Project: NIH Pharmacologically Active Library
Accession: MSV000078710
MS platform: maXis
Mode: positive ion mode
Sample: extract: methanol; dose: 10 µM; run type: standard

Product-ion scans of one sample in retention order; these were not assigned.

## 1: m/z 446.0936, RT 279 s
| m/z | rel. int. |
|---|---|
| 109.0191 | 5 |
| 109.0456 | 100 |
| 110.0480 | 14 |
| 143.1895 | 5 |
| 146.1508 | 5 |
| 164.9868 | 5 |
| 171.0395 | 12 |
| 180.1159 | 5 |
| 195.0237 | 6 |
| 214.9934 | 5 |
| 217.0720 | 5 |
| 243.1632 | 6 |
| 257.0559 | 5 |
| 270.0573 | 5 |
| 302.0850 | 69 |
| 303.0829 | 15 |
| 304.0812 | 17 |
| 305.0798 | 5 |
| 355.8518 | 6 |
| 376.1569 | 8 |
| 401.1723 | 5 |
| 446.0895 | 6 |

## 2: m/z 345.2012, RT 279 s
| m/z | rel. int. |
|---|---|
| 59.0520 | 35 |
| 91.0580 | 37 |
| 121.0674 | 50 |
| 135.0801 | 35 |
| 145.0556 | 55 |
| 146.0676 | 34 |
| 158.0718 | 34 |
| 159.0844 | 55 |
| 161.1010 | 100 |
| 175.0211 | 46 |
| 175.1124 | 42 |
| 175.1272 | 39 |
| 177.0015 | 38 |
| 182.0766 | 59 |
| 186.1057 | 37 |
| 187.1125 | 100 |
| 198.9092 | 35 |
| 209.1057 | 34 |
| 226.0842 | 33 |
| 238.1244 | 39 |
| 239.1396 | 43 |
| 242.2516 | 34 |

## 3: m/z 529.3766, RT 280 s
| m/z | rel. int. |
|---|---|
| 105.0706 | 47 |
| 123.1128 | 71 |
| 140.1440 | 45 |
| 140.1510 | 49 |
| 162.8159 | 47 |
| 237.1088 | 48 |
| 237.8941 | 33 |
| 250.1702 | 48 |
| 255.2179 | 35 |
| 296.1963 | 37 |
| 304.1313 | 55 |
| 304.8253 | 44 |
| 313.1977 | 33 |
| 342.2608 | 100 |
| 353.9395 | 38 |
| 363.1123 | 38 |
| 439.0077 | 37 |
| 482.3790 | 62 |
| 483.3831 | 79 |
| 484.3380 | 39 |
| 520.2237 | 52 |
| 529.3803 | 34 |

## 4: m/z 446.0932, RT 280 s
| m/z | rel. int. |
|---|---|
| 109.0223 | 12 |
| 109.0461 | 100 |
| 110.0493 | 14 |
| 128.1405 | 13 |
| 171.0414 | 23 |
| 187.1117 | 14 |
| 197.0765 | 12 |
| 201.0823 | 12 |
| 203.0826 | 13 |
| 207.0615 | 12 |
| 230.9040 | 18 |
| 250.1810 | 23 |
| 263.1387 | 12 |
| 285.0933 | 15 |
| 302.0815 | 78 |
| 303.0840 | 16 |
| 303.1064 | 16 |
| 304.0884 | 27 |
| 305.9419 | 14 |
| 316.0858 | 12 |
| 350.8535 | 12 |
| 376.1602 | 13 |

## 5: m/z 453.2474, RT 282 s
| m/z | rel. int. |
|---|---|
| 117.0733 | 66 |
| 140.1596 | 61 |
| 144.0746 | 78 |
| 187.1309 | 56 |
| 192.0788 | 78 |
| 194.9183 | 83 |
| 203.0686 | 50 |
| 214.9135 | 100 |
| 225.0083 | 52 |
| 264.1925 | 50 |
| 268.8977 | 66 |
| 283.1888 | 66 |
| 285.0777 | 66 |
| 287.1010 | 64 |
| 310.1060 | 75 |
| 325.1020 | 56 |
| 339.2780 | 52 |
| 357.0058 | 83 |
| 359.2431 | 45 |
| 372.7217 | 63 |
| 381.2078 | 47 |
| 384.1903 | 75 |

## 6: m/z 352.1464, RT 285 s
| m/z | rel. int. |
|---|---|
| 54.0058 | 9 |
| 105.0056 | 9 |
| 105.0309 | 10 |
| 106.0709 | 13 |
| 110.1037 | 8 |
| 128.9813 | 10 |
| 134.9775 | 8 |
| 144.0962 | 12 |
| 149.0528 | 10 |
| 158.9813 | 12 |
| 159.0433 | 100 |
| 160.0470 | 13 |
| 179.0494 | 10 |
| 187.0821 | 11 |
| 200.1467 | 13 |
| 202.8473 | 10 |
| 211.9884 | 11 |
| 230.1154 | 12 |
| 233.0628 | 13 |
| 290.8841 | 13 |
| 321.1917 | 9 |
| 339.1391 | 9 |

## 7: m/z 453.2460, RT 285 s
| m/z | rel. int. |
|---|---|
| 111.0246 | 82 |
| 158.0966 | 64 |
| 159.0993 | 66 |
| 160.1151 | 77 |
| 163.0753 | 70 |
| 166.0717 | 74 |
| 173.1124 | 67 |
| 176.0737 | 69 |
| 184.1049 | 87 |
| 186.0898 | 88 |
| 187.1371 | 69 |
| 189.0583 | 67 |
| 192.0862 | 82 |
| 198.0684 | 85 |
| 232.1309 | 66 |
| 237.0879 | 79 |
| 246.0900 | 100 |
| 249.1326 | 67 |
| 261.1605 | 61 |
| 287.0945 | 66 |
| 304.1556 | 92 |
| 386.3277 | 77 |

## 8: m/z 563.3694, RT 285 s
| m/z | rel. int. |
|---|---|
| 109.0744 | 26 |
| 126.9292 | 54 |
| 193.0916 | 31 |
| 204.7798 | 66 |
| 227.0883 | 51 |
| 236.9010 | 71 |
| 283.8762 | 61 |
| 295.0881 | 43 |
| 300.1458 | 24 |
| 332.9729 | 36 |
| 337.1078 | 54 |
| 342.8401 | 60 |
| 367.2132 | 44 |
| 388.8983 | 73 |
| 395.1919 | 30 |
| 399.7711 | 39 |
| 408.1116 | 34 |
| 442.8453 | 67 |
| 460.5603 | 51 |
| 522.2424 | 44 |
| 531.2689 | 40 |
| 561.3676 | 100 |

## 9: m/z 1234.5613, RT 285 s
| m/z | rel. int. |
|---|---|
| 132.9915 | 15 |
| 133.9850 | 19 |
| 203.0972 | 17 |
| 235.1153 | 16 |
| 260.9547 | 16 |
| 289.9581 | 16 |
| 290.9655 | 18 |
| 309.1467 | 17 |
| 309.2867 | 14 |
| 358.8362 | 16 |
| 387.8661 | 100 |
| 398.7451 | 18 |
| 426.3197 | 14 |
| 625.2546 | 18 |
| 648.0538 | 20 |
| 724.7834 | 17 |
| 747.2077 | 19 |
| 773.7353 | 18 |
| 830.6329 | 22 |
| 873.3065 | 19 |
| 926.0881 | 16 |
| 1022.5412 | 19 |

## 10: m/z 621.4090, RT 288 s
| m/z | rel. int. |
|---|---|
| 142.1223 | 29 |
| 207.9219 | 20 |
| 254.0495 | 16 |
| 280.8893 | 14 |
| 302.2009 | 17 |
| 342.8216 | 15 |
| 356.8932 | 20 |
| 357.2016 | 14 |
| 373.7756 | 14 |
| 380.8584 | 13 |
| 412.9021 | 16 |
| 428.8548 | 16 |
| 436.0733 | 15 |
| 440.2896 | 16 |
| 474.8548 | 24 |
| 533.3488 | 25 |
| 576.1078 | 14 |
| 601.9742 | 20 |
| 605.2799 | 22 |
| 618.0586 | 13 |
| 619.8363 | 15 |
| 621.4181 | 100 |

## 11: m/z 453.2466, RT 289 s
| m/z | rel. int. |
|---|---|
| 76.9108 | 15 |
| 114.1096 | 16 |
| 117.0719 | 22 |
| 126.0536 | 25 |
| 158.0970 | 32 |
| 165.0712 | 44 |
| 172.1128 | 34 |
| 187.0997 | 51 |
| 187.1382 | 41 |
| 192.0816 | 34 |
| 204.0710 | 20 |
| 204.1030 | 35 |
| 218.1185 | 22 |
| 231.0312 | 18 |
| 232.1299 | 36 |
| 233.1378 | 15 |
| 249.1376 | 26 |
| 407.2195 | 18 |
| 425.2238 | 23 |
| 425.2679 | 16 |
| 426.2317 | 17 |
| 453.2513 | 100 |

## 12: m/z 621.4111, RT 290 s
| m/z | rel. int. |
|---|---|
| 107.9651 | 11 |
| 124.0817 | 17 |
| 129.0660 | 11 |
| 180.9773 | 14 |
| 219.1740 | 14 |
| 240.0019 | 15 |
| 254.8622 | 11 |
| 296.1863 | 11 |
| 308.8630 | 13 |
| 340.9482 | 14 |
| 367.0374 | 13 |
| 379.7520 | 12 |
| 437.2126 | 14 |
| 449.9094 | 11 |
| 453.1957 | 14 |
| 456.8342 | 13 |
| 467.8844 | 15 |
| 468.7674 | 14 |
| 472.2947 | 11 |
| 508.0483 | 14 |
| 545.3806 | 15 |
| 621.4184 | 100 |

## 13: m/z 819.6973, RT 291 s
| m/z | rel. int. |
|---|---|
| 99.9287 | 12 |
| 113.0597 | 16 |
| 119.0848 | 13 |
| 133.0511 | 13 |
| 151.0739 | 13 |
| 179.1052 | 28 |
| 233.9613 | 22 |
| 260.9655 | 23 |
| 261.9744 | 12 |
| 358.8390 | 15 |
| 370.8479 | 15 |
| 387.8677 | 100 |
| 388.8676 | 31 |
| 389.8681 | 16 |
| 416.8492 | 21 |
| 433.8724 | 17 |
| 482.8905 | 15 |
| 487.1556 | 14 |
| 528.9543 | 13 |
| 587.7750 | 15 |
| 631.8159 | 12 |
| 744.0224 | 15 |

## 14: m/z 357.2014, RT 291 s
| m/z | rel. int. |
|---|---|
| 102.9638 | 36 |
| 110.0995 | 38 |
| 117.0669 | 32 |
| 131.0867 | 44 |
| 132.0589 | 40 |
| 133.0351 | 31 |
| 141.0684 | 36 |
| 145.0966 | 31 |
| 148.9506 | 32 |
| 149.0989 | 36 |
| 158.0715 | 32 |
| 159.0808 | 38 |
| 161.0945 | 52 |
| 162.1139 | 31 |
| 174.0196 | 41 |
| 187.1063 | 100 |
| 210.1001 | 32 |
| 211.1169 | 31 |
| 213.0880 | 32 |
| 232.0944 | 31 |
| 255.1337 | 36 |
| 278.3166 | 40 |

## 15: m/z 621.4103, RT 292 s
| m/z | rel. int. |
|---|---|
| 139.0120 | 2 |
| 197.1197 | 2 |
| 227.0910 | 2 |
| 233.0990 | 2 |
| 241.0698 | 2 |
| 278.0674 | 2 |
| 331.1952 | 2 |
| 341.4149 | 2 |
| 365.4299 | 3 |
| 399.1937 | 2 |
| 434.0387 | 2 |
| 458.1763 | 2 |
| 487.3266 | 2 |
| 512.1613 | 2 |
| 544.0657 | 2 |
| 569.8090 | 2 |
| 591.8882 | 2 |
| 594.1274 | 2 |
| 603.0143 | 2 |
| 606.7590 | 2 |
| 617.5386 | 2 |
| 621.4183 | 100 |

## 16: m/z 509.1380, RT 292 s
| m/z | rel. int. |
|---|---|
| 56.0789 | 21 |
| 96.0729 | 20 |
| 149.0113 | 23 |
| 152.0641 | 31 |
| 154.0880 | 21 |
| 165.0681 | 24 |
| 167.0879 | 40 |
| 168.0858 | 36 |
| 210.8941 | 20 |
| 216.9497 | 27 |
| 217.9557 | 19 |
| 312.0336 | 20 |
| 322.0094 | 50 |
| 323.0224 | 20 |
| 329.0530 | 20 |
| 356.0323 | 24 |
| 381.9464 | 21 |
| 384.9826 | 23 |
| 394.3411 | 29 |
| 475.3228 | 21 |
| 476.7950 | 21 |
| 509.1424 | 100 |

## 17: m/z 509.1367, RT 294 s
| m/z | rel. int. |
|---|---|
| 139.1412 | 22 |
| 152.0680 | 15 |
| 156.0933 | 17 |
| 165.0722 | 24 |
| 166.0779 | 18 |
| 167.0844 | 100 |
| 167.1209 | 19 |
| 168.0889 | 53 |
| 181.1059 | 15 |
| 234.1273 | 19 |
| 236.2854 | 16 |
| 276.0565 | 16 |
| 320.7992 | 17 |
| 326.1113 | 17 |
| 329.0472 | 22 |
| 333.9902 | 19 |
| 344.4263 | 22 |
| 352.1524 | 20 |
| 361.0298 | 15 |
| 373.4022 | 19 |
| 506.2599 | 18 |
| 509.1385 | 60 |

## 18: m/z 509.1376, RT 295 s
| m/z | rel. int. |
|---|---|
| 96.0818 | 6 |
| 118.0901 | 6 |
| 142.0656 | 6 |
| 152.0639 | 11 |
| 165.0671 | 16 |
| 167.0856 | 100 |
| 167.1521 | 8 |
| 168.0915 | 7 |
| 178.0788 | 7 |
| 179.9642 | 6 |
| 181.0965 | 7 |
| 182.1035 | 6 |
| 186.1252 | 6 |
| 213.0708 | 6 |
| 216.9512 | 28 |
| 227.0585 | 6 |
| 276.1644 | 12 |
| 312.0178 | 7 |
| 323.0019 | 6 |
| 340.9782 | 8 |
| 412.0422 | 8 |
| 509.1433 | 52 |

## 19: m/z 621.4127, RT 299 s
| m/z | rel. int. |
|---|---|
| 231.0493 | 21 |
| 264.1893 | 42 |
| 266.1469 | 20 |
| 268.1855 | 26 |
| 292.1309 | 25 |
| 296.1520 | 21 |
| 298.8779 | 22 |
| 301.1049 | 23 |
| 348.1152 | 21 |
| 388.8939 | 22 |
| 406.0229 | 20 |
| 407.0342 | 22 |
| 421.4428 | 20 |
| 425.1488 | 28 |
| 449.9052 | 22 |
| 507.9899 | 22 |
| 519.0400 | 21 |
| 534.8342 | 19 |
| 540.7654 | 20 |
| 574.9280 | 22 |
| 575.2669 | 20 |
| 621.4151 | 100 |

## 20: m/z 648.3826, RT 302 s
| m/z | rel. int. |
|---|---|
| 176.1039 | 100 |
| 176.1267 | 33 |
| 177.1067 | 53 |
| 183.1367 | 29 |
| 188.9051 | 24 |
| 217.9237 | 27 |
| 320.1475 | 33 |
| 324.1843 | 37 |
| 353.1245 | 25 |
| 371.2021 | 33 |
| 373.0912 | 26 |
| 379.8726 | 38 |
| 396.1857 | 27 |
| 401.9429 | 31 |
| 424.2961 | 26 |
| 437.1820 | 32 |
| 437.2064 | 28 |
| 478.0743 | 36 |
| 501.0477 | 31 |
| 531.8608 | 31 |
| 538.3757 | 28 |
| 552.2634 | 28 |

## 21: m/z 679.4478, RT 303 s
| m/z | rel. int. |
|---|---|
| 200.0735 | 66 |
| 205.1018 | 69 |
| 220.1093 | 66 |
| 227.1063 | 69 |
| 252.7475 | 79 |
| 257.1139 | 57 |
| 286.9192 | 64 |
| 310.9376 | 59 |
| 317.8155 | 84 |
| 341.8238 | 57 |
| 386.8247 | 80 |
| 389.2359 | 54 |
| 393.1489 | 56 |
| 424.9072 | 85 |
| 441.7821 | 59 |
| 453.4250 | 100 |
| 461.8042 | 56 |
| 540.0443 | 85 |
| 548.4019 | 64 |
| 557.7589 | 72 |
| 588.9824 | 64 |
| 677.4586 | 79 |

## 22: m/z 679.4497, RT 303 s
| m/z | rel. int. |
|---|---|
| 133.0648 | 24 |
| 160.9572 | 16 |
| 186.9811 | 18 |
| 256.9028 | 21 |
| 263.0645 | 20 |
| 299.1531 | 25 |
| 329.1156 | 15 |
| 331.2120 | 25 |
| 331.3617 | 16 |
| 454.3189 | 19 |
| 461.8162 | 15 |
| 467.7764 | 16 |
| 480.3828 | 21 |
| 485.7328 | 21 |
| 500.3609 | 20 |
| 551.1591 | 16 |
| 579.3363 | 15 |
| 644.1117 | 16 |
| 645.3398 | 15 |
| 677.1518 | 15 |
| 677.4419 | 15 |
| 679.4556 | 100 |

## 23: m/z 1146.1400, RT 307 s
| m/z | rel. int. |
|---|---|
| 121.0280 | 24 |
| 223.1346 | 17 |
| 225.1477 | 100 |
| 243.1669 | 17 |
| 276.9704 | 21 |
| 424.8827 | 19 |
| 437.1883 | 21 |
| 600.8618 | 20 |
| 625.7228 | 21 |
| 627.9453 | 19 |
| 784.0158 | 18 |
| 804.8056 | 19 |
| 817.7196 | 17 |
| 853.9348 | 23 |
| 854.7260 | 23 |
| 916.3082 | 23 |
| 923.7278 | 20 |
| 933.7969 | 17 |
| 943.9703 | 39 |
| 944.0084 | 20 |
| 946.9954 | 21 |
| 961.1326 | 16 |

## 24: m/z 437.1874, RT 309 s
| m/z | rel. int. |
|---|---|
| 60.9949 | 64 |
| 101.0339 | 48 |
| 101.9462 | 31 |
| 110.0534 | 36 |
| 121.0890 | 38 |
| 127.0186 | 36 |
| 129.0771 | 39 |
| 152.1053 | 42 |
| 182.0094 | 39 |
| 185.0666 | 43 |
| 205.0985 | 38 |
| 206.1231 | 50 |
| 226.9378 | 47 |
| 228.9120 | 38 |
| 251.1546 | 55 |
| 293.8954 | 49 |
| 311.9660 | 34 |
| 315.1238 | 35 |
| 340.8742 | 36 |
| 350.8943 | 34 |
| 365.1936 | 38 |
| 437.1900 | 100 |

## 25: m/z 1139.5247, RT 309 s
| m/z | rel. int. |
|---|---|
| 68.9073 | 21 |
| 106.8449 | 35 |
| 118.0356 | 24 |
| 245.9526 | 58 |
| 279.1901 | 27 |
| 338.2408 | 23 |
| 372.8625 | 100 |
| 374.8685 | 17 |
| 564.7550 | 21 |
| 587.0745 | 25 |
| 588.6960 | 20 |
| 665.7226 | 29 |
| 748.1583 | 24 |
| 767.6594 | 35 |
| 767.7056 | 21 |
| 811.7408 | 25 |
| 811.8372 | 34 |
| 824.2643 | 27 |
| 893.9824 | 16 |
| 1005.1307 | 30 |
| 1118.1193 | 30 |
| 1121.2495 | 27 |

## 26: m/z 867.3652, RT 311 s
| m/z | rel. int. |
|---|---|
| 109.1199 | 5 |
| 183.0931 | 5 |
| 184.2287 | 6 |
| 352.8842 | 4 |
| 354.9886 | 4 |
| 374.9879 | 6 |
| 378.1705 | 4 |
| 391.0905 | 6 |
| 407.3509 | 4 |
| 430.1779 | 7 |
| 437.1843 | 9 |
| 452.1151 | 6 |
| 453.0679 | 5 |
| 453.1658 | 100 |
| 453.4569 | 4 |
| 454.1682 | 36 |
| 455.1670 | 20 |
| 456.1761 | 13 |
| 515.0792 | 5 |
| 537.0451 | 5 |
| 563.9700 | 5 |
| 599.1488 | 6 |

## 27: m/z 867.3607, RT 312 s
| m/z | rel. int. |
|---|---|
| 437.1989 | 5 |
| 438.1996 | 4 |
| 453.1666 | 100 |
| 454.1706 | 26 |
| 455.1698 | 20 |

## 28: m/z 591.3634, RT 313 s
| m/z | rel. int. |
|---|---|
| 143.0799 | 36 |
| 155.0628 | 45 |
| 185.0103 | 40 |
| 191.0334 | 53 |
| 200.0646 | 43 |
| 217.0368 | 47 |
| 235.0843 | 33 |
| 258.9998 | 51 |
| 293.9398 | 48 |
| 315.2051 | 45 |
| 359.8504 | 37 |
| 429.2764 | 59 |
| 437.1843 | 100 |
| 438.2025 | 44 |
| 445.2728 | 43 |
| 487.3174 | 44 |
| 497.0006 | 67 |
| 503.3392 | 37 |
| 504.3176 | 33 |
| 545.3590 | 72 |
| 546.3619 | 44 |
| 563.3040 | 42 |

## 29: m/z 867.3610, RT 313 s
| m/z | rel. int. |
|---|---|
| 133.9870 | 6 |
| 183.9587 | 5 |
| 192.0278 | 5 |
| 250.1841 | 5 |
| 299.1426 | 7 |
| 314.9543 | 6 |
| 349.1926 | 4 |
| 437.1963 | 11 |
| 448.4115 | 5 |
| 449.2843 | 5 |
| 452.1238 | 5 |
| 453.1652 | 100 |
| 454.1739 | 18 |
| 455.1692 | 14 |
| 457.8979 | 6 |
| 500.2672 | 5 |
| 503.4821 | 5 |
| 550.4629 | 5 |
| 584.9066 | 5 |
| 589.0826 | 5 |
| 640.8020 | 5 |
| 658.9255 | 5 |

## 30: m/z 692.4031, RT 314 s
| m/z | rel. int. |
|---|---|
| 49.9991 | 22 |
| 147.0810 | 17 |
| 202.1108 | 20 |
| 230.9251 | 26 |
| 257.8671 | 23 |
| 281.1458 | 18 |
| 288.9179 | 19 |
| 315.0320 | 24 |
| 327.0533 | 26 |
| 354.1905 | 28 |
| 405.0406 | 24 |
| 410.3171 | 18 |
| 413.9739 | 22 |
| 414.9667 | 17 |
| 437.1922 | 100 |
| 438.2015 | 28 |
| 439.2041 | 17 |
| 442.8695 | 29 |
| 480.9106 | 22 |
| 486.8650 | 20 |
| 514.7452 | 26 |
| 594.0057 | 21 |
